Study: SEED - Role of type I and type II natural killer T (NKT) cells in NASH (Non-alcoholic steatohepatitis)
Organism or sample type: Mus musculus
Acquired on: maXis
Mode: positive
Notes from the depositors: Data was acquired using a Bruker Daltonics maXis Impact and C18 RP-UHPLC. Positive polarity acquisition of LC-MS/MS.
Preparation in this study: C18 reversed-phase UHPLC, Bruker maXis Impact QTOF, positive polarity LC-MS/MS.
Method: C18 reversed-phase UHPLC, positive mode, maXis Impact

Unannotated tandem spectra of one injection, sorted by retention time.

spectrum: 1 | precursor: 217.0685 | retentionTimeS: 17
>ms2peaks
(70.0702 | 31)
(84.0828 | 112)
(102.0952 | 46)
(109.0764 | 28)
(119.0190 | 34)
(137.0681 | 28)
(140.0730 | 108)
(142.0346 | 35)
(144.1024 | 1000)
(147.0138 | 36)
(160.0449 | 27)
(217.0695 | 46)

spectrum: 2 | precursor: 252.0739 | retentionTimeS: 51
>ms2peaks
(136.0619 | 338)
(137.0644 | 47)
(148.0634 | 60)
(152.0686 | 42)
(162.0764 | 103)
(183.0126 | 41)
(198.9303 | 100)
(216.9396 | 262)
(233.0921 | 42)
(234.9516 | 1000)
(235.9484 | 121)
(236.9513 | 39)
(252.0731 | 49)

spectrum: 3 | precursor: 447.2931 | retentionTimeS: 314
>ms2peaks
(95.0865 | 19)
(107.0856 | 26)
(145.1015 | 25)
(149.1312 | 25)
(152.0558 | 34)
(159.1186 | 39)
(183.1167 | 28)
(209.1334 | 35)
(225.1685 | 20)
(253.1943 | 21)
(267.1752 | 30)
(287.2043 | 27)
(355.2634 | 25)
(429.2862 | 22)
(445.2532 | 41)
(447.2934 | 1000)

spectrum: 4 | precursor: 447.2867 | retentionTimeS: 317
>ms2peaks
(109.1025 | 60)
(119.0861 | 100)
(137.0479 | 119)
(152.0583 | 60)
(213.1640 | 57)
(251.1779 | 61)
(253.1944 | 91)
(413.3063 | 52)
(445.2775 | 906)
(447.2914 | 1000)

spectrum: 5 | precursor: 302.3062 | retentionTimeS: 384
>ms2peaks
(88.0778 | 59)
(106.0876 | 75)
(284.2957 | 179)
(302.3073 | 1000)

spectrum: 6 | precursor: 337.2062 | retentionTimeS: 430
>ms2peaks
(317.1796 | 40)
(319.1939 | 195)
(320.1974 | 63)
(337.2044 | 1000)

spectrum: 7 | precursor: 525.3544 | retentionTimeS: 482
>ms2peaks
(89.0610 | 120)
(133.0865 | 188)
(177.1122 | 87)
(327.2022 | 115)
(465.3293 | 66)
(493.3230 | 42)
(522.3415 | 45)
(523.3505 | 50)
(525.3528 | 1000)

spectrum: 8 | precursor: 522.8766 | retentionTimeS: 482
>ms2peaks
(89.0614 | 893)
(133.0851 | 1000)
(327.2022 | 760)
(479.3582 | 386)

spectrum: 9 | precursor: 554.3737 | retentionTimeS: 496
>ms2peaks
(117.0903 | 48)
(389.2557 | 23)
(551.2661 | 166)
(551.3528 | 35)
(552.2711 | 55)
(554.3740 | 1000)

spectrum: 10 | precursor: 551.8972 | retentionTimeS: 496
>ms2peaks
(117.0951 | 912)
(523.2700 | 956)
(549.2578 | 1000)

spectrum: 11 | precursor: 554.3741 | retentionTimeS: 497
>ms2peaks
(175.1317 | 41)
(447.3006 | 23)
(523.2863 | 33)
(551.2690 | 78)
(551.3803 | 28)
(552.2712 | 49)
(554.3741 | 1000)

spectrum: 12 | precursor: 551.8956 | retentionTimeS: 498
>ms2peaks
(117.0913 | 886)
(549.2523 | 1000)
